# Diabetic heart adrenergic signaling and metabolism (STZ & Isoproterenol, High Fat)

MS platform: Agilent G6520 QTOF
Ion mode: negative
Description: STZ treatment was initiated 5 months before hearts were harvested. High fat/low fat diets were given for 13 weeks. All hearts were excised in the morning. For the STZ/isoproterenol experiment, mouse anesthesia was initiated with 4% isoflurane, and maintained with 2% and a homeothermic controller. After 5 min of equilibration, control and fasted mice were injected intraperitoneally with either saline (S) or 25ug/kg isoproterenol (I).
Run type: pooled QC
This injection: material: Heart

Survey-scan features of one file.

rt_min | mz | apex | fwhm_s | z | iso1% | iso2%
19.88 | 257.913 | 8.9e2 | 58 | - | - | -
19.90 | 245.000 | 4.2e3 | 8 | 1 | 14 | -
19.90 | 230.986 | 4.0e3 | 8 | - | - | -
19.92 | 251.116 | 1.2e3 | 8 | - | - | -
19.93 | 349.048 | 1.3e3 | 17 | - | - | -
19.95 | 513.025 | 1.3e3 | 12 | - | - | -
19.95 | 517.019 | 1.1e3 | 11 | - | - | -
19.95 | 483.977 | 1.1e3 | 14 | - | - | -
19.95 | 773.031 | 8.4e2 | 10 | 1 | 49 | 107
19.97 | 426.003 | 2.2e3 | 11 | - | - | -
19.97 | 390.004 | 1.9e3 | 12 | - | - | -
19.97 | 150.971 | 1.6e3 | 15 | - | - | -
19.97 | 737.058 | 1.6e3 | 11 | 1 | 38 | -
19.97 | 421.968 | 1.4e3 | 10 | - | - | -
19.97 | 359.078 | 1.3e3 | 14 | - | - | -
19.97 | 432.003 | 1.2e3 | 12 | - | - | -
19.98 | 753.051 | 2.7e3 | 11 | 1 | 35 | -
19.98 | 1062.128 | 2.1e3 | 10 | 1 | 46 | -
19.98 | 653.117 | 1.5e3 | 11 | 1 | 34 | -
19.98 | 730.092 | 1.4e3 | 10 | - | - | -
19.98 | 441.953 | 1.2e3 | 12 | - | - | -
19.98 | 383.042 | 1.0e3 | 10 | - | - | -
20.00 | 579.971 | 4.8e3 | 10 | 1 | 29 | 21
20.00 | 561.957 | 4.0e3 | 11 | 1 | 28 | -
20.00 | 450.014 | 3.5e3 | 13 | 1 | 27 | 14
20.00 | 428.031 | 3.0e3 | 13 | - | - | -
20.00 | 419.972 | 2.9e3 | 13 | - | - | -
20.00 | 192.980 | 1.7e3 | 13 | - | - | -
20.00 | 435.049 | 1.7e3 | 12 | - | - | -
20.00 | 421.963 | 1.6e3 | 13 | - | - | -
20.00 | 701.080 | 1.3e3 | 11 | 1 | 33 | -
20.00 | 527.988 | 1.3e3 | 13 | - | - | -
20.00 | 581.957 | 1.1e3 | 13 | - | - | -
20.00 | 1084.110 | 8.4e2 | 9 | 1 | 45 | -
20.02 | 360.059 | 3.0e3 | 15 | - | - | -
20.02 | 704.128 | 2.9e3 | 10 | 1 | 31 | -
20.02 | 423.012 | 1.5e3 | 10 | - | - | -
20.02 | 509.978 | 1.4e3 | 13 | - | - | -
20.02 | 372.038 | 1.3e3 | 14 | - | - | -
20.02 | 639.931 | 1.3e3 | 13 | - | - | -
20.02 | 343.979 | 9.7e2 | 14 | - | - | -
20.02 | 540.093 | 9.1e2 | 10 | - | - | -
20.03 | 576.054 | 2.6e3 | 10 | 1 | 27 | -
20.03 | 1040.144 | 1.3e3 | 10 | - | - | -
20.03 | 707.111 | 1.2e3 | 11 | - | - | -
20.05 | 516.033 | 2.6e3 | 12 | - | - | -
20.05 | 588.053 | 2.1e3 | 10 | - | - | -
20.05 | 813.050 | 1.6e3 | 5 | - | - | -
20.05 | 384.993 | 1.1e3 | 5 | - | - | -
20.05 | 343.986 | 9.3e2 | 21 | - | - | -
20.05 | 835.031 | 8.7e2 | 4 | - | - | -
20.05 | 851.005 | 8.5e2 | 5 | - | - | -
20.07 | 459.033 | 2.1e3 | 7 | - | - | -
20.07 | 604.047 | 2.0e3 | 9 | - | - | -
20.07 | 585.952 | 1.5e3 | 7 | - | - | -
20.07 | 487.978 | 1.4e3 | 5 | - | - | -
20.07 | 545.933 | 9.0e2 | 7 | - | - | -
20.07 | 529.974 | 8.9e2 | 9 | - | - | -
20.08 | 481.970 | 4.5e3 | 8 | - | - | -
20.08 | 294.868 | 1.8e3 | 7 | - | - | -
20.08 | 485.973 | 1.7e3 | 9 | - | - | -
20.08 | 601.930 | 1.1e3 | 6 | - | - | -
20.08 | 565.949 | 9.4e2 | 7 | - | - | -
20.10 | 114.927 | 3.5e3 | 8 | - | - | -
20.11 | 459.983 | 3.9e3 | 6 | 1 | 19 | -
20.11 | 113.930 | 8.8e2 | 6 | - | - | -
20.13 | 165.010 | 2.2e3 | 6 | - | - | -
20.15 | 121.022 | 2.8e3 | 10 | - | - | -
20.15 | 1033.907 | 2.6e3 | 8 | 1 | 26 | -
20.15 | 505.241 | 1.0e3 | 60 | - | - | -
20.16 | 254.968 | 3.5e3 | 8 | - | - | -
20.16 | 360.863 | 9.5e2 | 4 | - | - | -
20.18 | 134.886 | 1.2e3 | 12 | - | - | -
20.18 | 175.937 | 9.3e2 | 51 | - | - | -
20.18 | 278.907 | 9.1e2 | 12 | - | - | -
20.20 | 200.938 | 1.1e3 | 15 | - | - | -
20.21 | 414.827 | 1.3e3 | 11 | - | - | -
20.21 | 452.794 | 9.5e2 | 17 | - | - | -
20.23 | 232.895 | 4.2e3 | 17 | - | - | -
20.23 | 214.881 | 1.7e3 | 15 | - | - | -
20.23 | 376.825 | 1.5e3 | 33 | - | - | -
20.23 | 454.810 | 1.3e3 | 23 | - | - | -
20.23 | 297.855 | 9.2e2 | 17 | - | - | -
20.25 | 336.873 | 3.7e3 | 37 | - | - | -
20.25 | 436.803 | 2.4e3 | 26 | - | - | -
20.25 | 450.819 | 1.6e3 | 46 | - | - | -
20.25 | 136.928 | 1.2e3 | 11 | - | - | -
20.25 | 514.763 | 1.1e3 | 24 | - | - | -
20.25 | 376.828 | 1.1e3 | 9 | - | - | -
20.25 | 134.916 | 1.0e3 | 23 | - | - | -
20.25 | 360.860 | 9.5e2 | 26 | - | - | -
20.25 | 256.894 | 9.1e2 | 18 | - | - | -
20.26 | 96.963 | 3.6e3 | 40 | - | - | -
20.26 | 358.864 | 1.3e3 | 12 | - | - | -
20.26 | 354.835 | 1.1e3 | 19 | - | - | -
20.26 | 476.802 | 1.0e3 | 15 | - | - | -
20.28 | 356.839 | 3.3e3 | 16 | - | - | -
20.28 | 330.869 | 2.1e3 | 11 | - | - | -
20.28 | 276.881 | 1.5e3 | 14 | - | - | -
20.28 | 414.830 | 1.1e3 | 12 | - | - | -
20.30 | 158.921 | 1.8e3 | 24 | - | - | -
20.30 | 238.891 | 1.0e3 | 15 | - | - | -
20.30 | 531.253 | 1.0e3 | 52 | - | - | -
20.30 | 456.824 | 9.8e2 | 17 | - | - | -
20.30 | 237.891 | 9.4e2 | 15 | - | - | -
20.31 | 352.844 | 2.3e3 | 38 | - | - | -
20.31 | 372.834 | 1.6e3 | 14 | - | - | -
20.31 | 298.857 | 1.1e3 | 36 | - | - | -
20.33 | 434.816 | 2.2e3 | 12 | - | - | -
20.33 | 316.863 | 1.2e3 | 16 | - | - | -
20.33 | 136.922 | 9.9e2 | 8 | - | - | -
20.35 | 394.830 | 2.5e3 | 31 | 1 | 13 | -
20.35 | 1017.937 | 2.0e3 | 31 | 1 | 35 | -
20.36 | 156.927 | 2.7e3 | 45 | - | - | -
20.36 | 330.873 | 2.1e3 | 9 | - | - | -
20.36 | 280.897 | 1.1e3 | 27 | - | - | -
20.36 | 258.899 | 1.0e3 | 15 | - | - | -
20.38 | 214.886 | 1.2e3 | 8 | - | - | -
20.40 | 338.871 | 1.9e3 | 57 | - | - | -
20.40 | 220.889 | 1.1e3 | 37 | - | - | -
20.40 | 259.009 | 8.4e2 | 11 | - | - | -
20.41 | 340.862 | 1.1e3 | 31 | - | - | -
20.43 | 454.805 | 1.3e3 | 17 | - | - | -
20.43 | 476.806 | 1.2e3 | 33 | - | - | -
20.43 | 241.133 | 1.1e3 | 5 | - | - | -
20.46 | 356.834 | 2.9e3 | 24 | - | - | -
20.46 | 358.867 | 1.2e3 | 12 | - | - | -
20.46 | 214.883 | 1.1e3 | 10 | - | - | -
20.46 | 375.832 | 8.8e2 | 32 | - | - | -
20.48 | 398.833 | 1.2e3 | 11 | 1 | 30 | -
20.48 | 260.898 | 1.2e3 | 43 | - | - | -
20.48 | 262.889 | 9.3e2 | 5 | - | - | -
20.50 | 432.804 | 1.3e3 | 16 | - | - | -
20.51 | 200.935 | 1.1e3 | 23 | - | - | -
20.53 | 274.863 | 1.5e3 | 8 | - | - | -
20.53 | 315.869 | 9.9e2 | 30 | - | - | -
20.55 | 232.901 | 3.3e3 | 14 | - | - | -
20.55 | 118.944 | 2.8e3 | 52 | - | - | -
20.55 | 178.876 | 1.5e3 | 42 | - | - | -
20.56 | 396.837 | 1.1e3 | 36 | - | - | -
20.56 | 214.887 | 9.3e2 | 10 | - | - | -
20.58 | 297.855 | 9.6e2 | 13 | - | - | -
20.58 | 494.763 | 8.8e2 | 13 | - | - | -
20.60 | 374.832 | 4.2e3 | 38 | - | - | -
20.60 | 276.878 | 1.6e3 | 26 | - | - | -
20.60 | 392.843 | 1.3e3 | 44 | - | - | -
20.65 | 434.803 | 2.3e3 | 12 | - | - | -
20.65 | 398.838 | 1.2e3 | 26 | - | - | -
20.65 | 134.887 | 1.2e3 | 47 | - | - | -
20.65 | 256.889 | 1.1e3 | 26 | - | - | -
20.65 | 292.869 | 9.5e2 | 8 | - | - | -
20.66 | 340.861 | 8.5e2 | 8 | - | - | -
20.68 | 158.928 | 1.2e3 | 16 | - | - | -
20.68 | 358.866 | 9.6e2 | 15 | - | - | -
20.70 | 376.832 | 9.6e2 | 12 | - | - | -
20.71 | 356.830 | 2.1e3 | 6 | - | - | -
20.73 | 258.906 | 2.1e3 | 14 | - | - | -
20.75 | 476.810 | 1.2e3 | 24 | 1 | 34 | -
20.76 | 390.852 | 2.9e3 | 26 | 1 | 24 | -
20.76 | 274.865 | 1.3e3 | 13 | - | - | -
20.76 | 196.909 | 1.2e3 | 14 | - | - | -
20.78 | 372.842 | 4.2e3 | 28 | 1 | 20 | -
20.78 | 384.954 | 1.0e3 | 9 | - | - | -
20.78 | 288.928 | 8.7e2 | 5 | - | - | -
20.78 | 134.913 | 8.6e2 | 8 | - | - | -
20.79 | 235.902 | 2.0e3 | 26 | - | - | -
20.79 | 432.807 | 1.8e3 | 21 | - | - | -
20.79 | 136.925 | 1.7e3 | 25 | - | - | -
20.83 | 262.993 | 3.5e3 | 32 | - | - | -
20.83 | 330.886 | 2.1e3 | 18 | - | - | -
20.84 | 295.868 | 1.4e3 | 26 | - | - | -
20.84 | 196.904 | 1.2e3 | 6 | - | - | -
20.86 | 354.836 | 1.5e3 | 22 | - | - | -
20.86 | 260.903 | 1.2e3 | 29 | - | - | -
20.91 | 343.980 | 2.0e3 | 25 | - | - | -
20.91 | 384.949 | 1.5e3 | 12 | - | - | -
20.94 | 260.994 | 1.2e3 | 10 | - | - | -
20.98 | 198.939 | 1.6e3 | 9 | - | - | -
21.01 | 307.064 | 1.1e3 | 18 | - | - | -
21.04 | 338.877 | 9.5e2 | 13 | - | - | -
21.06 | 138.932 | 1.1e3 | 29 | - | - | -
21.09 | 196.897 | 1.5e3 | 11 | - | - | -
21.09 | 580.024 | 1.1e3 | 26 | - | - | -
21.11 | 112.930 | 1.3e3 | 11 | - | - | -
21.13 | 287.898 | 1.3e3 | 22 | - | - | -
21.16 | 312.889 | 1.6e3 | 17 | 1 | 23 | -
21.18 | 208.923 | 4.7e3 | 23 | - | - | -
21.18 | 233.913 | 3.6e3 | 22 | - | - | -
21.18 | 396.847 | 1.3e3 | 40 | - | - | -
21.19 | 210.921 | 2.5e3 | 22 | - | - | -
21.19 | 310.887 | 2.2e3 | 20 | - | - | -
21.19 | 366.877 | 1.0e3 | 14 | - | - | -
21.19 | 293.879 | 9.2e2 | 21 | - | - | -
21.21 | 476.075 | 2.2e3 | 13 | - | - | -
21.21 | 487.265 | 1.2e3 | 50 | - | - | -
21.21 | 489.259 | 9.7e2 | 29 | - | - | -
21.24 | 214.903 | 2.0e3 | 16 | - | - | -
21.26 | 292.877 | 3.4e3 | 22 | - | - | -
21.26 | 288.898 | 3.4e3 | 15 | - | - | -
21.26 | 136.928 | 2.6e3 | 41 | - | - | -
21.26 | 257.912 | 1.3e3 | 30 | - | - | -
21.28 | 603.938 | 1.1e3 | 108 | - | - | -
21.28 | 259.907 | 8.5e2 | 27 | - | - | -
21.29 | 509.071 | 2.7e3 | 8 | - | - | -
21.29 | 358.109 | 2.4e3 | 7 | 1 | 28 | -
21.29 | 344.096 | 1.9e3 | 7 | - | - | -
21.29 | 461.253 | 1.4e3 | 59 | - | - | -
21.29 | 372.126 | 9.7e2 | 8 | - | - | -
21.31 | 307.068 | 8.4e2 | 8 | - | - | -
21.33 | 247.043 | 2.3e3 | 13 | - | - | -
21.33 | 421.987 | 8.8e2 | 9 | - | - | -
21.34 | 350.845 | 3.3e3 | 8 | 1 | 26 | -
21.34 | 196.894 | 2.8e3 | 13 | - | - | -
21.34 | 399.990 | 1.4e3 | 10 | - | - | -
21.34 | 159.883 | 1.1e3 | 9 | - | - | -
21.34 | 270.876 | 8.8e2 | 5 | - | - | -
21.36 | 195.895 | 4.0e3 | 9 | - | - | -
21.36 | 229.007 | 3.2e3 | 8 | - | - | -
21.36 | 116.923 | 2.9e3 | 10 | - | - | -
21.36 | 273.870 | 2.8e3 | 8 | - | - | -
21.36 | 274.871 | 1.9e3 | 9 | - | - | -
21.36 | 440.010 | 1.9e3 | 8 | - | - | -
21.36 | 419.990 | 1.3e3 | 8 | - | - | -
21.36 | 725.075 | 1.1e3 | 5 | - | - | -
21.38 | 405.992 | 1.0e3 | 9 | - | - | -
21.38 | 748.299 | 9.1e2 | 12 | - | - | -
21.39 | 732.052 | 3.0e3 | 9 | - | - | -
21.39 | 1058.106 | 1.1e3 | 8 | 1 | 46 | -
21.39 | 748.026 | 1.0e3 | 8 | - | - | -
21.41 | 828.962 | 1.2e3 | 229 | - | - | -
21.41 | 192.901 | 1.1e3 | 4 | - | - | -
21.41 | 1095.335 | 8.5e2 | 10 | - | - | -
21.42 | 747.295 | 2.0e3 | 12 | - | - | -
21.42 | 386.979 | 1.5e3 | 28 | - | - | -
21.44 | 229.001 | 3.5e3 | 47 | - | - | -
21.44 | 96.964 | 1.3e3 | 28 | - | - | -
21.44 | 388.979 | 9.9e2 | 11 | - | - | -
21.44 | 1121.984 | 8.9e2 | 372 | - | - | -
21.46 | 466.973 | 2.4e3 | 29 | - | - | -
21.46 | 564.937 | 1.4e3 | 15 | - | - | -
21.46 | 1103.034 | 9.9e2 | 23 | - | - | -
21.46 | 505.971 | 9.4e2 | 14 | - | - | -
21.47 | 444.995 | 4.7e3 | 17 | 1 | 17 | -
21.47 | 1065.080 | 4.7e3 | 19 | - | - | -
21.47 | 450.996 | 3.6e3 | 28 | - | - | -
21.47 | 407.988 | 2.8e3 | 23 | - | - | -
21.47 | 577.037 | 2.6e3 | 18 | 1 | 27 | -
21.47 | 192.980 | 1.6e3 | 27 | - | - | -
21.47 | 740.024 | 1.3e3 | 25 | - | - | -
21.47 | 420.954 | 1.2e3 | 25 | - | - | -
21.49 | 426.983 | 3.2e3 | 12 | 1 | 17 | -
21.49 | 581.949 | 2.1e3 | 20 | - | - | -
21.49 | 267.061 | 2.0e3 | 28 | - | - | -
21.49 | 371.010 | 1.3e3 | 30 | - | - | -
21.51 | 510.960 | 2.2e3 | 24 | - | - | -
21.51 | 640.915 | 1.6e3 | 19 | - | - | -
21.51 | 658.926 | 1.4e3 | 16 | - | - | -
21.51 | 408.988 | 1.3e3 | 16 | - | - | -
21.51 | 428.959 | 1.2e3 | 25 | - | - | -
21.51 | 343.979 | 1.2e3 | 24 | - | - | -
21.51 | 1067.067 | 1.2e3 | 18 | - | - | -
21.51 | 737.014 | 1.1e3 | 18 | 1 | 42 | -
21.52 | 504.971 | 4.3e3 | 18 | - | - | -
21.52 | 1066.083 | 2.0e3 | 21 | - | - | -
21.52 | 528.969 | 1.7e3 | 24 | 1 | 36 | 25
21.52 | 442.937 | 1.6e3 | 31 | - | - | -
21.52 | 1081.061 | 1.4e3 | 15 | - | - | -
21.52 | 138.971 | 1.4e3 | 29 | - | - | -
21.52 | 588.935 | 1.3e3 | 21 | 1 | 34 | -
21.54 | 719.028 | 2.4e3 | 21 | - | - | -
21.54 | 703.048 | 1.8e3 | 22 | - | - | -
21.54 | 1087.060 | 1.8e3 | 20 | - | - | -
21.54 | 1081.051 | 1.5e3 | 14 | 1 | 48 | -
21.54 | 756.014 | 1.3e3 | 20 | - | - | -
21.54 | 373.020 | 1.3e3 | 29 | - | - | -
21.54 | 761.005 | 9.3e2 | 25 | 1 | 34 | -
21.56 | 385.982 | 2.1e3 | 28 | - | - | -
21.56 | 150.971 | 1.8e3 | 24 | - | - | -
21.56 | 563.940 | 1.8e3 | 19 | - | - | -
21.56 | 484.962 | 1.6e3 | 17 | - | - | -
21.56 | 698.067 | 1.5e3 | 20 | - | - | -
21.56 | 582.947 | 1.3e3 | 19 | - | - | -
21.56 | 432.984 | 1.2e3 | 24 | - | - | -
21.56 | 776.996 | 1.2e3 | 25 | - | - | -
21.56 | 639.106 | 9.9e2 | 16 | - | - | -
21.56 | 388.985 | 8.8e2 | 10 | - | - | -
21.57 | 739.023 | 3.8e3 | 25 | - | - | -
21.57 | 405.984 | 1.1e3 | 24 | - | - | -
21.57 | 735.019 | 9.5e2 | 22 | - | - | -
21.59 | 291.070 | 3.7e3 | 21 | - | - | -
21.59 | 755.012 | 3.6e3 | 22 | - | - | -
21.61 | 390.987 | 2.9e3 | 29 | - | - | -
21.66 | 444.986 | 3.6e3 | 8 | - | - | -
21.66 | 524.927 | 2.0e3 | 11 | - | - | -
21.67 | 449.996 | 1.1e3 | 29 | - | - | -
21.71 | 196.894 | 4.7e3 | 12 | 1 | 14 | -
21.71 | 274.869 | 4.0e3 | 12 | - | - | -
21.71 | 192.901 | 2.9e3 | 11 | - | - | -
21.71 | 159.883 | 2.5e3 | 11 | - | - | -
21.71 | 178.879 | 2.2e3 | 11 | - | - | -
21.71 | 257.913 | 1.1e3 | 10 | - | - | -
21.71 | 132.893 | 9.1e2 | 10 | - | - | -
21.72 | 136.925 | 2.0e3 | 9 | - | - | -
21.72 | 177.886 | 1.9e3 | 13 | - | - | -
21.74 | 270.877 | 1.9e3 | 14 | - | - | -
21.74 | 135.886 | 1.8e3 | 10 | - | - | -
21.74 | 428.820 | 1.4e3 | 11 | - | - | -
21.74 | 117.922 | 1.1e3 | 12 | - | - | -
21.76 | 426.971 | 2.4e3 | 6 | - | - | -
21.82 | 637.091 | 2.4e3 | 6 | - | - | -
21.82 | 357.070 | 1.7e3 | 19 | - | - | -
21.82 | 389.057 | 1.3e3 | 5 | - | - | -
21.82 | 388.979 | 1.1e3 | 9 | - | - | -
21.84 | 168.020 | 2.6e3 | 10 | - | - | -
21.84 | 279.998 | 1.5e3 | 8 | - | - | -
21.84 | 173.048 | 1.1e3 | 12 | - | - | -
21.84 | 404.115 | 9.2e2 | 8 | - | - | -
21.86 | 132.022 | 3.9e3 | 9 | - | - | -
21.86 | 303.070 | 2.8e3 | 9 | - | - | -
21.86 | 202.025 | 1.7e3 | 10 | - | - | -
21.86 | 96.003 | 1.7e3 | 9 | - | - | -
21.86 | 114.997 | 1.5e3 | 10 | - | - | -
21.86 | 646.093 | 1.5e3 | 7 | - | - | -
21.86 | 285.061 | 1.4e3 | 11 | - | - | -
21.87 | 397.982 | 1.5e3 | 10 | - | - | -
21.87 | 325.093 | 1.3e3 | 8 | - | - | -
21.87 | 457.092 | 1.2e3 | 9 | - | - | -
21.91 | 684.113 | 2.3e3 | 10 | 1 | 30 | -
21.91 | 513.970 | 1.8e3 | 9 | - | - | -
21.91 | 422.072 | 1.2e3 | 9 | - | - | -
21.91 | 233.046 | 9.8e2 | 8 | - | - | -
21.92 | 436.994 | 1.2e3 | 12 | - | - | -
21.92 | 704.088 | 9.7e2 | 8 | - | - | -
21.96 | 196.894 | 1.7e3 | 15 | - | - | -
21.96 | 686.097 | 1.4e3 | 6 | - | - | -
21.97 | 189.030 | 1.8e3 | 7 | - | - | -
21.97 | 219.039 | 1.3e3 | 8 | - | - | -
21.99 | 124.000 | 8.8e2 | 26 | - | - | -
22.02 | 205.025 | 4.5e3 | 6 | - | - | -
22.02 | 343.981 | 1.2e3 | 10 | - | - | -
22.02 | 337.883 | 9.8e2 | 18 | - | - | -
22.04 | 665.044 | 4.6e3 | 10 | 1 | 26 | 12
22.04 | 288.897 | 2.9e3 | 13 | - | - | -
22.04 | 310.888 | 1.7e3 | 16 | - | - | -
22.04 | 332.014 | 1.6e3 | 9 | - | - | -
22.04 | 287.898 | 9.8e2 | 20 | - | - | -
22.05 | 687.027 | 1.0e3 | 7 | - | - | -
22.05 | 177.030 | 8.6e2 | 9 | - | - | -
22.07 | 306.061 | 3.4e3 | 21 | 1 | 16 | -
22.07 | 210.919 | 1.7e3 | 22 | - | - | -
22.07 | 312.892 | 1.5e3 | 24 | - | - | -
22.07 | 335.887 | 8.7e2 | 32 | - | - | -
22.09 | 224.996 | 4.2e3 | 7 | - | - | -
22.10 | 208.923 | 4.0e3 | 25 | - | - | -
22.10 | 292.878 | 3.3e3 | 20 | 1 | 21 | 23
22.12 | 234.910 | 3.4e3 | 21 | 1 | 12 | -
22.12 | 233.913 | 3.3e3 | 17 | - | - | -
22.14 | 157.005 | 1.6e3 | 7 | - | - | -
22.14 | 214.903 | 1.6e3 | 21 | - | - | -
22.15 | 364.874 | 1.6e3 | 18 | - | - | -
22.15 | 580.019 | 1.2e3 | 13 | - | - | -
22.17 | 579.005 | 2.5e3 | 8 | - | - | -
22.19 | 386.970 | 2.4e3 | 7 | 1 | 25 | -
22.19 | 308.996 | 2.2e3 | 6 | - | - | -
22.19 | 117.011 | 1.4e3 | 7 | - | - | -
22.19 | 461.255 | 1.0e3 | 16 | - | - | -
22.20 | 257.912 | 1.3e3 | 36 | - | - | -
22.22 | 125.015 | 1.4e3 | 8 | - | - | -
22.22 | 661.050 | 1.2e3 | 9 | - | - | -
22.22 | 210.980 | 1.2e3 | 10 | - | - | -
22.25 | 283.250 | 1.0e3 | 108 | - | - | -
22.29 | 198.944 | 2.1e3 | 84 | - | - | -
22.29 | 300.001 | 9.0e2 | 16 | - | - | -
22.30 | 742.040 | 4.7e3 | 12 | 1 | 31 | -
22.30 | 296.980 | 2.3e3 | 20 | - | - | -
22.30 | 764.020 | 1.4e3 | 11 | - | - | -
22.30 | 116.060 | 1.3e3 | 9 | - | - | -
22.32 | 116.018 | 4.2e3 | 19 | - | - | -
22.32 | 619.996 | 3.7e3 | 11 | 1 | 21 | -
22.32 | 228.995 | 1.8e3 | 12 | - | - | -
22.32 | 449.933 | 1.8e3 | 24 | - | - | -
22.34 | 147.021 | 3.5e3 | 17 | - | - | -
22.34 | 300.999 | 3.2e3 | 20 | - | - | -
22.34 | 433.277 | 1.4e3 | 43 | 1 | 38 | -
22.34 | 452.929 | 1.2e3 | 25 | - | - | -
22.35 | 425.074 | 2.2e3 | 19 | 1 | 24 | -
22.35 | 67.014 | 1.3e3 | 19 | - | - | -
22.35 | 134.028 | 1.1e3 | 18 | - | - | -
22.35 | 300.004 | 9.4e2 | 18 | - | - | -
22.35 | 1009.978 | 8.4e2 | 116 | - | - | -
22.39 | 87.003 | 2.8e3 | 17 | - | - | -
22.39 | 85.024 | 2.8e3 | 24 | - | - | -
22.39 | 248.963 | 8.4e2 | 22 | - | - | -
22.40 | 378.975 | 4.1e3 | 22 | 1 | 17 | 16
22.40 | 212.990 | 2.1e3 | 15 | - | - | -
22.40 | 433.274 | 1.1e3 | 19 | - | - | -
22.42 | 154.986 | 1.8e3 | 15 | - | - | -
22.44 | 451.930 | 1.7e3 | 23 | - | - | -
22.44 | 377.977 | 1.2e3 | 20 | - | - | -
22.45 | 528.906 | 1.3e3 | 26 | - | - | -
